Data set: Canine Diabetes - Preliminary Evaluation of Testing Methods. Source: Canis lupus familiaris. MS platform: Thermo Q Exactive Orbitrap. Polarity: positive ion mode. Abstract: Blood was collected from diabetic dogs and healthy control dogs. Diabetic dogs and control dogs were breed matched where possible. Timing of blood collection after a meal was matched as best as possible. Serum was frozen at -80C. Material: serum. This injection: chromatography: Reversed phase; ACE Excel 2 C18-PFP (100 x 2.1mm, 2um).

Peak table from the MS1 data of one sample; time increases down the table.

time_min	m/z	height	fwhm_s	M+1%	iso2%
0.71	157.0735	7.1e5	1	-	-
0.71	345.8576	6.3e5	1	-	-
0.71	343.8605	6.0e5	1	-	-
0.71	390.7077	5.2e5	1	-	-
0.71	96.0678	5.1e5	1	-	-
0.71	207.9716	4.4e5	1	-	-
0.71	171.0165	4.3e5	1	-	-
0.71	70.0650	4.1e5	1	-	-
0.71	109.0759	3.8e5	1	-	-
0.71	138.1022	3.7e5	1	-	-
0.71	403.8162	3.5e5	1	-	-
0.71	401.8193	2.6e5	1	-	-
0.71	461.7752	2.6e5	1	-	-
0.71	95.0599	2.5e5	1	-	-
0.71	463.7717	2.3e5	1	-	-
0.71	265.9302	1.8e5	1	-	-
0.71	111.0548	1.6e5	1	-	-
0.71	224.1124	1.1e6	3	-	-
0.71	494.8417	8.7e5	1	-	-
0.71	287.8992	7.0e5	1	-	-
0.71	185.9595	6.3e5	2	-	-
0.71	308.9534	5.7e5	1	-	-
0.71	366.9124	5.5e5	1	-	-
0.71	364.9151	5.4e5	1	-	-
0.71	492.8446	5.3e5	1	-	-
0.71	316.9845	5.2e5	1	-	-
0.71	322.9628	5.1e5	1	-	-
0.71	496.8389	4.9e5	1	-	-
0.71	380.9212	4.7e5	1	-	-
0.71	229.9405	4.3e5	1	-	-
0.71	162.1600	3.6e5	2	-	-
0.71	424.8711	2.9e5	1	-	-
0.71	171.9810	2.8e5	1	-	-
0.71	172.0574	2.7e5	2	-	-
0.71	328.9978	2.6e5	1	-	-
0.71	180.0030	2.4e5	1	-	-
0.71	337.9038	2.2e5	1	-	-
0.71	184.0726	2.2e5	1	-	-
0.71	184.1079	2.0e5	1	-	-
0.71	368.9092	2.0e5	1	-	-
0.71	292.9415	1.9e5	1	-	-
0.71	255.0587	1.8e5	1	-	-
0.71	306.9568	1.1e6	1	-	-
0.71	207.0133	1.0e6	1	-	-
0.71	225.0337	8.4e5	2	-	-
0.71	250.9956	7.4e5	1	-	-
0.71	91.0582	6.3e5	1	-	-
0.71	221.9877	6.2e5	1	-	-
0.71	408.0067	5.8e5	1	-	-
0.71	259.0273	4.4e5	1	-	-
0.71	244.0785	4.3e5	3	-	-
0.71	422.8735	2.8e5	1	-	-
0.71	264.9722	2.7e5	1	-	-
0.71	88.0393	2.6e5	3	-	-
0.72	350.0484	1.2e6	1	-	-
0.72	129.0908	8.8e5	44	-	-
0.72	338.0357	7.6e5	1	-	-
0.72	359.0905	7.2e5	1	-	-
0.72	316.0542	6.8e5	1	-	-
0.72	371.1030	4.9e5	1	-	-
0.72	124.8971	4.7e5	2	-	-
0.72	429.0616	4.2e5	1	-	-
0.72	125.0595	3.1e5	6	-	-
0.72	256.1022	2.3e5	1	-	-
0.72	171.1487	1.7e5	6	-	-
0.72	355.1534	1.6e5	1	-	-
0.72	115.0753	1.1e6	3	7	-
0.72	101.0596	9.1e5	3	-	-
0.72	150.0756	7.2e5	2	-	-
0.72	337.1082	5.6e5	2	-	-
0.72	271.0768	4.9e5	1	-	-
0.72	215.0688	4.5e5	1	-	-
0.72	141.1271	2.5e5	8	-	-
0.72	131.0469	1.8e5	3	-	-
0.72	205.0675	4.2e5	2	-	-
0.72	111.0804	3.9e5	6	-	-
0.72	153.1272	2.4e5	3	-	-
0.72	81.0441	1.8e5	1	-	-
0.72	288.0743	1.7e5	1	-	-
0.72	101.0708	1.0e6	3	-	-
0.72	109.0283	8.1e5	2	-	-
0.72	125.0959	5.8e5	49	-	-
0.72	204.0859	5.7e5	2	-	-
0.72	115.0375	4.5e5	7	-	-
0.72	342.1383	3.4e5	2	-	-
0.72	109.0759	2.8e5	2	-	-
0.72	114.5622	2.7e5	1	-	-
0.72	232.1398	1.8e5	1	-	-
0.72	289.0908	1.8e5	1	-	-
0.72	115.0501	1.7e5	3	-	-
0.72	338.1414	1.6e5	1	-	-
0.73	265.0687	6.2e5	2	-	-
0.73	206.1238	6.1e5	1	-	-
0.73	349.1209	4.2e5	2	-	-
0.73	167.0212	2.8e5	2	-	-
0.73	134.0447	2.7e5	1	-	-
0.73	168.0653	2.4e5	2	-	-
0.73	81.0442	2.4e5	1	-	-
0.73	116.0525	2.3e5	3	-	-
0.73	81.0335	1.8e5	1	-	-
